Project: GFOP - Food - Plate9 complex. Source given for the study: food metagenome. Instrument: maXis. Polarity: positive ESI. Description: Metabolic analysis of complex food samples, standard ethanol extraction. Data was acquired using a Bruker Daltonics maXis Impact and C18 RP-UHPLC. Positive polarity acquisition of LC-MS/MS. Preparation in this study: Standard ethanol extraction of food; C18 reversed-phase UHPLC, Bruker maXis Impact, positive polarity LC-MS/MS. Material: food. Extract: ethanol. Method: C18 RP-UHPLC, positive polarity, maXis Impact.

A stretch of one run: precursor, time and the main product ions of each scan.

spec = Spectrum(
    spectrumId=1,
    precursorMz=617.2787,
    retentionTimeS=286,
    ions=[(139.113, 2), (211.060, 1), (221.116, 2), (281.137, 14), (282.140, 2), (299.111, 100), (300.115, 15), (301.116, 2), (341.158, 56), (342.162, 9), (343.164, 1), (393.972, 1), (413.978, 1), (415.973, 1), (475.993, 1), (477.990, 3), (540.005, 8), (558.014, 3)]
)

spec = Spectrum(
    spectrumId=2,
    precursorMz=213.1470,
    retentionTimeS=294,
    ions=[(112.115, 6), (114.093, 16), (130.116, 7), (142.068, 5), (151.077, 100), (158.083, 14), (160.081, 92), (167.092, 5), (170.052, 11), (171.111, 11), (172.169, 28), (180.117, 80), (188.062, 17), (189.123, 19), (206.071, 12), (209.156, 9)]
)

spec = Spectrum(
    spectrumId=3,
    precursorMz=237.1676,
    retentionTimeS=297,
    ions=[(91.055, 7), (98.977, 11), (112.114, 6), (112.993, 4), (114.093, 30), (129.116, 11), (130.124, 9), (131.003, 23), (149.013, 35), (151.080, 9), (160.081, 7), (167.024, 11), (172.171, 100), (173.174, 6), (180.117, 22), (189.121, 6), (194.153, 7)]
)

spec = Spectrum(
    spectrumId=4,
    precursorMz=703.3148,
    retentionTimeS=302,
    ions=[(147.118, 2), (299.112, 6), (300.116, 1), (307.152, 4), (367.174, 14), (368.177, 3), (427.194, 100), (428.198, 24), (429.200, 3)]
)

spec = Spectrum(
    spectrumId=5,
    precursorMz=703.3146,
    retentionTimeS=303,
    ions=[(147.117, 2), (165.127, 1), (299.111, 7), (307.151, 3), (367.174, 25), (368.177, 5), (427.194, 100), (428.197, 21), (429.199, 4)]
)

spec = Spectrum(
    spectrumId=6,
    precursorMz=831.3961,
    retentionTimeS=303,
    ions=[(307.153, 1), (367.173, 14), (368.178, 3), (427.194, 100), (428.198, 23), (429.200, 4)]
)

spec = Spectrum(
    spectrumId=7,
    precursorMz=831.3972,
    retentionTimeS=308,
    ions=[(307.153, 1), (367.173, 16), (368.177, 3), (427.194, 100), (428.198, 22), (429.200, 4)]
)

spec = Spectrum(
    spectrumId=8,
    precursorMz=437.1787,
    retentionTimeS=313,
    ions=[(95.047, 4), (117.070, 11), (131.084, 7), (133.102, 7), (147.119, 5), (157.103, 5), (175.113, 16), (176.118, 4), (197.091, 4), (257.113, 10), (317.137, 30), (318.141, 7), (377.159, 99), (378.160, 19), (379.169, 4), (437.178, 100)]
)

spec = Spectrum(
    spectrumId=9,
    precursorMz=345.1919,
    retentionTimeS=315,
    ions=[(83.052, 2), (105.071, 7), (111.082, 4), (114.091, 4), (119.086, 6), (130.117, 2), (131.004, 2), (143.072, 7), (145.100, 2), (147.084, 3), (147.116, 16), (148.124, 2), (149.012, 5), (163.072, 2), (167.028, 2), (172.171, 100), (173.174, 12)]
)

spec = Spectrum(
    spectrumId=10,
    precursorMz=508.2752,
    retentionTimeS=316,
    ions=[(91.055, 3), (105.071, 6), (107.086, 3), (111.081, 6), (117.071, 10), (119.086, 4), (131.086, 26), (132.090, 3), (133.102, 13), (135.081, 5), (145.102, 15), (173.133, 100), (174.137, 16), (233.154, 13), (333.169, 5), (335.147, 3), (393.189, 10), (453.210, 22)]
)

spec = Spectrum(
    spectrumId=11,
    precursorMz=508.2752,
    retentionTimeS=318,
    ions=[(91.055, 4), (93.071, 3), (105.071, 7), (107.086, 3), (111.082, 6), (117.071, 11), (119.087, 4), (131.086, 26), (132.090, 3), (133.102, 8), (135.081, 4), (145.102, 14), (173.133, 100), (174.137, 15), (233.154, 11), (333.169, 3), (393.189, 6), (453.210, 11)]
)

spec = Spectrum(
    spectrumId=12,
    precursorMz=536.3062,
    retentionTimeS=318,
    ions=[(79.055, 3), (89.063, 3), (93.070, 5), (105.072, 5), (107.088, 3), (111.081, 5), (117.071, 13), (119.086, 4), (131.086, 21), (132.089, 3), (133.101, 12), (135.077, 5), (145.104, 12), (173.134, 100), (174.136, 16), (233.153, 23), (234.157, 6), (253.143, 3)]
)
